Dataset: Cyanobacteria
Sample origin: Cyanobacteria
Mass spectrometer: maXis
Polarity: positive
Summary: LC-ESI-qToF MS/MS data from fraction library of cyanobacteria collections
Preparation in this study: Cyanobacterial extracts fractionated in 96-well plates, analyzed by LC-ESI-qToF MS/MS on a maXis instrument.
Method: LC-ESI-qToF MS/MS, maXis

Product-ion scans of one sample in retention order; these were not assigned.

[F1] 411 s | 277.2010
Ion m/z: 259.209; 221.156; 193.124; 181.126; 167.106; 150.136; 147.114; 121.100; 107.086; 105.069
INTENSITY: 465; 591; 999; 572; 635; 465; 647; 905; 629; 559

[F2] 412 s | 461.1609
Ion m/z: 428.214; 359.116; 358.122; 357.121; 356.119; 340.138; 339.130; 323.151; 242.978; 179.000
INTENSITY: 115; 88; 110; 362; 999; 67; 125; 62; 79; 59

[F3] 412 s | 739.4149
Ion m/z: 627.385; 626.382; 613.366; 612.358; 571.165; 500.224; 321.182; 236.158; 234.107; 163.116
INTENSITY: 493; 999; 377; 446; 258; 281; 285; 262; 391; 249

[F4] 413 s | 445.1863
Ion m/z: 443.342; 442.348; 431.225; 419.201; 393.236; 373.181; 341.147; 340.145; 258.116; 174.150
INTENSITY: 162; 66; 74; 79; 68; 65; 261; 999; 66; 66

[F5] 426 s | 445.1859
Ion m/z: 443.360; 443.329; 420.196; 342.159; 341.146; 340.144; 339.998; 238.107; 189.128; 107.966
INTENSITY: 118; 174; 98; 131; 343; 999; 90; 92; 98; 98

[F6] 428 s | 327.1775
Ion m/z: 308.722; 303.243; 287.189; 257.126; 237.220; 187.157; 145.100; 145.069; 131.083; 123.119
INTENSITY: 847; 778; 728; 830; 778; 830; 795; 999; 847; 778

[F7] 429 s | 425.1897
Ion m/z: 423.351; 423.269; 385.190; 365.191; 349.378; 288.922; 224.115; 209.128; 170.048; 91.054
INTENSITY: 389; 315; 500; 999; 345; 549; 407; 389; 327; 302

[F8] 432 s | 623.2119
Ion m/z: 619.429; 563.231; 550.237; 548.239; 547.234; 502.243; 501.227; 491.216; 277.090; 151.082
INTENSITY: 597; 999; 633; 535; 972; 562; 651; 535; 615; 544

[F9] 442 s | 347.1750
Ion m/z: 345.240; 303.183; 299.206; 211.180; 194.150; 177.136; 157.102; 154.083; 147.084; 112.046
INTENSITY: 999; 421; 675; 421; 447; 438; 631; 473; 429; 456

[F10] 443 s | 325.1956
Ion m/z: 323.090; 286.313; 286.283; 237.226; 216.122; 192.161; 178.987; 150.034; 133.099; 106.086
INTENSITY: 825; 777; 729; 745; 856; 729; 935; 697; 793; 999

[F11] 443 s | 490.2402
Ion m/z: 488.367; 488.291; 487.359; 410.264; 390.970; 337.726; 333.075; 327.757; 199.061; 104.872
INTENSITY: 768; 425; 999; 470; 410; 447; 440; 403; 410; 447

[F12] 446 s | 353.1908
Ion m/z: 351.249; 351.210; 308.159; 291.788; 270.940; 235.064; 231.098; 224.118; 139.110; 135.122
INTENSITY: 686; 999; 638; 710; 662; 614; 806; 698; 662; 686

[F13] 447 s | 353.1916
Ion m/z: 332.220; 303.186; 298.324; 286.174; 285.180; 276.160; 263.210; 247.143; 165.097; 121.113
INTENSITY: 710; 999; 538; 692; 951; 634; 528; 519; 528; 519

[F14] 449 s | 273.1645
Ion m/z: 248.228; 247.224; 231.227; 230.222; 229.215; 212.208; 174.158; 159.147; 135.118; 110.111
INTENSITY: 540; 208; 303; 948; 999; 399; 204; 182; 172; 169

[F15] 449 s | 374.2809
Ion m/z: 372.259; 342.252; 295.228; 249.159; 245.115; 193.083; 164.079; 144.984; 130.067; 105.077
INTENSITY: 782; 495; 773; 504; 704; 600; 695; 999; 478; 660

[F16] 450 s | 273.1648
Ion m/z: 263.051; 248.230; 247.229; 231.226; 231.187; 230.221; 229.217; 212.208; 211.212; 123.116
INTENSITY: 53; 295; 211; 84; 55; 999; 217; 134; 96; 66

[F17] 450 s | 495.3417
Ion m/z: 380.802; 380.302; 371.302; 304.188; 303.185; 285.174; 275.212; 267.163; 266.199; 229.216
INTENSITY: 193; 203; 288; 200; 433; 999; 193; 651; 226; 262

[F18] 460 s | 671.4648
Ion m/z: 669.280; 669.214; 636.280; 504.744; 459.173; 352.245; 344.260; 275.146; 200.958; 117.067
INTENSITY: 999; 451; 442; 460; 548; 433; 469; 601; 477; 451

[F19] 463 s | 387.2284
Ion m/z: 299.162; 290.137; 275.158; 259.162; 258.161; 257.149; 220.140; 218.122; 217.123; 167.064
INTENSITY: 343; 180; 148; 203; 999; 194; 134; 134; 290; 125

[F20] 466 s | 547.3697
Ion m/z: 545.373; 330.205; 329.199; 313.195; 312.192; 311.189; 297.860; 295.188; 294.184; 293.180
INTENSITY: 89; 72; 391; 78; 249; 999; 37; 67; 110; 667

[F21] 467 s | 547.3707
Ion m/z: 545.405; 330.203; 329.201; 315.206; 313.191; 312.195; 311.191; 295.193; 294.182; 293.181
INTENSITY: 87; 87; 263; 54; 60; 205; 999; 61; 184; 719

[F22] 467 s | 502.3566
Ion m/z: 500.256; 461.551; 460.210; 449.336; 391.990; 305.162; 251.123; 234.146; 166.085; 113.885
INTENSITY: 204; 208; 221; 226; 208; 235; 235; 999; 239; 208

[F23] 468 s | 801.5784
Ion m/z: 548.408; 547.404; 502.383; 330.204; 329.199; 312.191; 311.190; 295.191; 294.185; 293.180
INTENSITY: 238; 999; 82; 75; 135; 132; 904; 95; 118; 487

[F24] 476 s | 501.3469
Ion m/z: 499.388; 429.476; 426.223; 415.230; 384.172; 302.952; 283.096; 245.123; 226.949; 226.847
INTENSITY: 655; 569; 634; 569; 601; 548; 526; 537; 999; 601

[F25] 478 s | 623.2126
Ion m/z: 564.237; 563.225; 551.259; 547.238; 538.248; 536.241; 522.219; 501.233; 491.207; 384.695
INTENSITY: 497; 478; 307; 497; 312; 492; 580; 517; 999; 307

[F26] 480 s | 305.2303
Ion m/z: 288.240; 287.237; 251.117; 235.171; 221.154; 161.094; 135.119; 133.101; 121.102; 107.085
INTENSITY: 434; 999; 294; 301; 291; 287; 541; 592; 328; 291

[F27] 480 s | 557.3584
Ion m/z: 554.348; 528.380; 527.407; 527.376; 525.362; 495.353; 430.809; 305.247; 217.098; 163.060
INTENSITY: 533; 526; 999; 856; 473; 931; 413; 556; 698; 420

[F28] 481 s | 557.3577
Ion m/z: 528.383; 527.372; 525.367; 496.356; 495.360; 479.832; 261.119; 220.093; 181.134; 162.055
INTENSITY: 237; 427; 999; 467; 394; 230; 292; 427; 244; 394

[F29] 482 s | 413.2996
Ion m/z: 410.309; 390.230; 353.052; 349.210; 345.242; 304.696; 256.137; 256.013; 173.109; 93.076
INTENSITY: 500; 435; 426; 999; 509; 435; 472; 462; 435; 555

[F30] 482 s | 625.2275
Ion m/z: 623.250; 566.243; 565.241; 547.223; 539.264; 538.259; 493.258; 466.233; 465.230; 451.208
INTENSITY: 999; 619; 568; 616; 486; 917; 452; 458; 557; 551

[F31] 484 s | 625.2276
Ion m/z: 566.248; 565.244; 539.260; 538.255; 521.255; 494.268; 493.260; 466.236; 465.228; 451.213
INTENSITY: 636; 999; 786; 998; 587; 524; 472; 644; 574; 545

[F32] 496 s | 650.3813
Ion m/z: 647.953; 647.429; 636.277; 635.297; 613.764; 575.265; 561.258; 539.210; 523.088; 300.225
INTENSITY: 609; 999; 646; 828; 634; 877; 853; 670; 597; 597

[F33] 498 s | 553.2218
Ion m/z: 551.253; 525.841; 459.036; 419.184; 416.878; 360.239; 340.140; 337.053; 261.134; 135.062
INTENSITY: 735; 680; 721; 721; 721; 652; 638; 818; 860; 999

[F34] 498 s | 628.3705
Ion m/z: 626.262; 625.392; 625.264; 622.229; 606.272; 479.065; 426.901; 383.704; 366.274; 356.915
INTENSITY: 820; 671; 999; 403; 403; 425; 574; 418; 388; 418

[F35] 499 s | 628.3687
Ion m/z: 626.269; 625.936; 625.268; 566.261; 539.277; 538.255; 443.349; 356.907; 243.151; 227.032
INTENSITY: 387; 494; 999; 274; 354; 360; 290; 285; 285; 285

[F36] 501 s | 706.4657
Ion m/z: 532.486; 531.480; 530.479; 513.470; 512.465; 494.457; 476.446; 282.244; 256.264; 238.254
INTENSITY: 97; 506; 999; 103; 378; 147; 93; 83; 194; 153

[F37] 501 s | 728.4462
Ion m/z: 710.483; 681.934; 681.061; 617.645; 554.471; 553.464; 552.458; 549.957; 354.260; 132.991
INTENSITY: 70; 64; 75; 80; 189; 221; 999; 66; 109; 85

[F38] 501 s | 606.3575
Ion m/z: 604.393; 603.921; 603.405; 591.258; 572.550; 529.324; 407.440; 304.283; 301.211; 177.101
INTENSITY: 528; 557; 999; 518; 509; 490; 490; 451; 518; 586

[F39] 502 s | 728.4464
Ion m/z: 725.477; 555.458; 554.467; 553.466; 552.460; 478.782; 469.269; 429.172; 373.112; 293.176
INTENSITY: 96; 108; 167; 527; 999; 75; 117; 77; 145; 75

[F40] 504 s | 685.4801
Ion m/z: 636.950; 601.166; 599.150; 509.461; 472.726; 388.255; 362.293; 355.228; 290.111; 235.130
INTENSITY: 568; 557; 568; 620; 662; 599; 526; 999; 515; 515

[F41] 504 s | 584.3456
Ion m/z: 582.392; 581.907; 573.860; 567.831; 554.388; 523.129; 485.840; 327.199; 242.928; 146.096
INTENSITY: 662; 830; 662; 626; 626; 626; 578; 999; 566; 638

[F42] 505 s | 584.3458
Ion m/z: 582.407; 581.909; 574.399; 540.218; 510.285; 259.159; 254.154; 232.135; 226.953; 151.072
INTENSITY: 825; 991; 999; 565; 478; 460; 530; 487; 643; 452

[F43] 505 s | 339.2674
Ion m/z: 337.234; 286.158; 267.125; 219.872; 179.160; 137.135; 111.960
INTENSITY: 999; 740; 944; 888; 740; 796; 814

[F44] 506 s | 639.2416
Ion m/z: 637.268; 565.246; 547.231; 539.265; 538.258; 537.258; 521.250; 465.216; 451.206; 130.076
INTENSITY: 570; 484; 429; 496; 999; 496; 503; 435; 411; 398

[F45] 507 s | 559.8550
Ion m/z: 556.919; 551.882; 540.079; 508.687; 405.694; 393.232; 389.288; 388.785; 361.801; 243.161
INTENSITY: 405; 999; 320; 320; 307; 327; 307; 313; 307; 372

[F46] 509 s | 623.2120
Ion m/z: 606.250; 537.246; 536.245; 520.245; 519.240; 503.223; 502.230; 501.228; 492.219; 491.215
INTENSITY: 327; 725; 999; 338; 939; 412; 473; 622; 363; 398

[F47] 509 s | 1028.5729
Ion m/z: 868.577; 867.598; 866.578; 706.532; 705.534; 704.533; 529.500; 528.500; 511.487; 510.490
INTENSITY: 178; 215; 244; 161; 441; 954; 370; 566; 410; 999

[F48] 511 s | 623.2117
Ion m/z: 605.225; 537.246; 536.239; 524.236; 520.238; 519.244; 503.208; 501.227; 491.212; 476.258
INTENSITY: 488; 758; 999; 317; 303; 682; 365; 904; 601; 355

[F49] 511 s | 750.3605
Ion m/z: 748.523; 712.386; 711.381; 711.243; 710.386; 709.381; 693.354; 685.509; 600.279; 156.044
INTENSITY: 110; 211; 635; 164; 633; 999; 240; 146; 112; 126

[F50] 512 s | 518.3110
Ion m/z: 516.372; 515.352; 507.859; 507.356; 481.259; 460.718; 440.717; 322.740; 221.140; 144.097
INTENSITY: 586; 999; 883; 768; 817; 446; 470; 446; 454; 462

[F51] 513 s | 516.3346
Ion m/z: 511.135; 507.878; 507.348; 479.317; 395.734; 395.221; 355.262; 254.147; 210.115; 188.105
INTENSITY: 516; 602; 537; 526; 537; 623; 516; 741; 999; 516

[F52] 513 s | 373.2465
Ion m/z: 371.162; 370.774; 355.262; 333.911; 312.201; 295.197; 227.098; 191.032; 148.003; 102.040
INTENSITY: 999; 396; 386; 386; 415; 386; 396; 405; 518; 377

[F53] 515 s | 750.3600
Ion m/z: 748.519; 748.441; 712.378; 711.383; 710.386; 709.378; 651.372; 651.015; 359.212; 254.966
INTENSITY: 89; 72; 216; 351; 294; 999; 89; 83; 72; 95

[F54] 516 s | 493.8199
Ion m/z: 491.269; 485.842; 485.348; 298.179; 288.925; 232.132; 209.051; 188.100; 173.096; 166.088
INTENSITY: 534; 698; 482; 508; 999; 517; 542; 448; 456; 560

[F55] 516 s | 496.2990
Ion m/z: 494.570; 494.361; 493.860; 485.833; 485.329; 368.180; 362.929; 315.320; 294.944; 158.965
INTENSITY: 999; 171; 209; 246; 199; 145; 258; 150; 194; 263

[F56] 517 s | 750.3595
Ion m/z: 712.381; 711.374; 710.384; 709.378; 679.467; 652.370; 651.376; 621.260; 386.187; 348.297
INTENSITY: 314; 658; 707; 999; 103; 209; 134; 112; 107; 100

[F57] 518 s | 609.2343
Ion m/z: 552.260; 551.262; 550.257; 536.240; 521.249; 521.213; 478.235; 477.230; 463.212; 435.219
INTENSITY: 99; 313; 999; 96; 76; 133; 130; 251; 119; 121

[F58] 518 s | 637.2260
Ion m/z: 552.257; 551.264; 550.258; 505.248; 501.226; 493.248; 492.246; 491.246; 437.187; 301.206
INTENSITY: 177; 309; 999; 146; 122; 112; 143; 294; 119; 122

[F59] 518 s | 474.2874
Ion m/z: 472.347; 471.360; 463.834; 463.326; 450.463; 311.129; 232.129; 211.206; 200.135; 144.076
INTENSITY: 480; 999; 388; 638; 381; 362; 427; 342; 362; 388

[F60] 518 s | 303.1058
Ion m/z: 301.213; 301.143; 301.077; 285.734; 262.164; 252.111; 251.121; 218.143; 175.092; 164.111
INTENSITY: 999; 61; 54; 61; 62; 70; 63; 71; 71; 61
